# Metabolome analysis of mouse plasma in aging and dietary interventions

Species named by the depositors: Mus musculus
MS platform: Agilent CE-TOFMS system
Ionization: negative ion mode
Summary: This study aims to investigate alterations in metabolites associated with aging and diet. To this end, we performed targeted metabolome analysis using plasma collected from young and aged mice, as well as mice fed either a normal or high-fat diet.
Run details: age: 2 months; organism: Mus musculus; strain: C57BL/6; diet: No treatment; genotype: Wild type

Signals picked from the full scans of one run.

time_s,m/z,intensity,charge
646,59.947,7.3e3,-
646,61.110,2.7e3,-
646,62.029,2.4e3,-
646,124.037,1.8e3,-
646,121.601,1.6e3,-
647,61.091,3.1e3,-
647,61.629,1.6e3,-
648,60.090,1.0e4,-
648,58.902,3.9e3,-
648,61.164,2.4e3,-
648,61.383,2.0e3,-
648,61.483,1.8e3,-
648,92.164,5.4e3,-
648,58.965,4.0e3,-
648,61.182,2.3e3,-
648,94.991,2.0e3,-
649,60.122,8.5e3,-
650,59.981,1.5e4,-
651,96.975,2.3e3,-
651,118.074,1.9e3,-
652,137.045,1.8e3,-
652,60.737,2.8e3,-
652,61.474,1.8e3,-
654,61.638,1.8e3,-
655,119.810,8.9e3,-
655,60.556,3.7e3,-
656,92.134,1.1e4,-
656,118.681,1.8e3,-
656,59.984,1.5e4,-
656,61.990,8.0e3,-
656,61.401,1.8e3,-
657,119.659,1.3e4,-
657,150.045,1.6e3,-
658,119.614,1.4e4,-
658,120.627,3.4e3,-
658,120.730,3.1e3,-
658,120.245,5.4e3,-
658,61.283,2.1e3,-
660,119.531,1.7e4,-
660,120.922,2.5e3,-
660,118.541,1.8e3,-
660,60.520,4.0e3,-
660,58.679,3.8e3,-
661,60.114,8.4e3,-
661,60.321,5.0e3,-
661,61.556,1.6e3,-
662,118.099,1.8e3,-
662,61.419,1.8e3,-
663,92.134,1.0e4,-
663,124.037,1.9e3,-
663,155.001,1.8e3,-
663,150.050,1.6e3,-
664,120.986,2.5e3,-
664,94.990,2.2e3,-
664,61.629,1.6e3,-
665,58.973,4.1e3,-
665,294.983,2.4e3,-
665,92.449,2.2e3,-
666,59.956,7.3e3,-
666,60.168,6.8e3,-
666,58.719,4.3e3,-
666,58.697,4.1e3,-
666,60.348,5.0e3,-
666,60.434,4.3e3,-
667,61.273,2.1e3,-
667,77.023,1.8e3,-
668,119.990,6.1e3,-
668,60.601,3.5e3,-
668,60.964,2.6e3,-
668,118.655,1.7e3,-
669,120.499,3.8e3,-
669,123.991,2.0e3,-
670,118.427,1.9e3,-
670,60.090,9.9e3,-
671,58.969,4.2e3,-
671,121.357,2.0e3,-
672,94.992,2.0e3,-
673,59.843,8.8e3,-
673,120.986,2.4e3,-
673,155.001,1.6e3,-
674,60.756,2.9e3,-
674,118.314,1.9e3,-
676,120.653,3.2e3,-
676,60.683,3.1e3,-
676,60.869,2.7e3,-
676,60.847,2.6e3,-
676,61.456,1.7e3,-
677,120.487,4.1e3,-
677,61.510,1.8e3,-
678,121.280,2.1e3,-
678,119.506,1.7e4,-
678,120.743,2.9e3,-
679,59.784,1.0e4,-
679,294.982,2.2e3,-
679,118.011,1.7e3,-
679,150.045,1.6e3,-
680,119.531,1.6e4,-
680,61.091,3.2e3,-
682,120.909,2.6e3,-
683,119.772,9.5e3,-
683,61.283,2.2e3,-
684,62.962,1.6e3,-
685,59.609,1.6e4,-
685,118.529,1.9e3,-
685,118.339,1.9e3,-
686,120.877,2.7e3,-
686,129.967,2.4e3,-
686,118.681,1.6e3,-
687,78.960,1.2e4,-
687,156.987,1.1e4,-
687,142.972,2.4e3,-
687,62.965,1.7e3,-
687,60.864,2.8e3,-
687,121.594,1.6e3,-
688,61.268,2.2e3,-
688,61.442,1.8e3,-
688,121.632,1.6e3,-
689,60.370,4.8e3,-
689,131.036,2.8e3,-
689,60.964,2.3e3,-
689,59.984,1.5e4,-
689,58.938,4.6e3,-
689,92.215,4.4e3,-
690,59.892,8.4e3,-
690,120.455,4.0e3,-
690,294.976,2.3e3,-
690,155.001,1.6e3,-
690,91.035,1.5e3,-
691,120.819,2.7e3,-
691,120.845,2.6e3,-
691,92.405,2.5e3,-
691,60.276,5.6e3,-
691,144.992,3.1e3,-
692,60.737,3.0e3,-
693,294.983,2.4e3,-
693,121.427,1.9e3,-
693,106.022,1.7e3,-
694,120.653,3.2e3,-
695,60.186,6.7e3,-
695,155.006,1.6e3,-
696,118.390,1.9e3,-
696,121.331,1.9e3,-
697,121.139,2.6e3,-
697,62.029,2.5e3,-
697,121.267,2.1e3,-
697,59.699,1.3e4,-
697,60.090,1.0e4,-
697,60.344,4.9e3,-
697,60.647,3.5e3,-
697,124.041,1.8e3,-
698,61.301,2.1e3,-
699,120.614,3.5e3,-
700,121.485,1.6e3,-
701,92.148,1.0e4,-
701,137.045,1.8e3,-
702,60.321,5.0e3,-
702,60.701,3.1e3,-
702,58.524,2.7e3,-
702,294.976,2.1e3,-
702,118.042,1.7e3,-
703,118.548,1.7e3,-
703,120.717,3.0e3,-
704,96.975,2.3e3,-
704,394.979,1.5e3,-
705,118.712,1.6e3,-
705,60.493,4.0e3,-
706,119.939,6.7e3,-
706,94.991,2.3e3,-
706,118.086,2.0e3,-
706,106.022,1.8e3,-
707,119.990,6.1e3,-
707,120.890,2.5e3,-
707,58.943,4.6e3,-
708,61.255,2.3e3,-
710,59.981,1.5e4,-
710,58.893,3.9e3,-
711,60.090,1.0e4,-
711,61.137,2.9e3,-
711,121.383,2.0e3,-
711,58.484,2.1e3,-
712,61.583,1.8e3,-
712,92.600,1.5e3,-
713,120.276,5.3e3,-
713,120.397,4.5e3,-
715,294.983,2.3e3,-
715,60.810,2.7e3,-
715,118.175,1.8e3,-
716,91.039,2.4e3,-
717,60.186,6.6e3,-
717,92.220,4.2e3,-
717,294.977,2.4e3,-
718,92.243,3.6e3,-
719,124.037,1.8e3,-
720,60.122,8.1e3,-
720,60.276,5.2e3,-
721,59.609,1.5e4,-
721,119.939,6.4e3,-
721,60.479,4.0e3,-
721,58.648,3.9e3,-
721,120.960,2.5e3,-
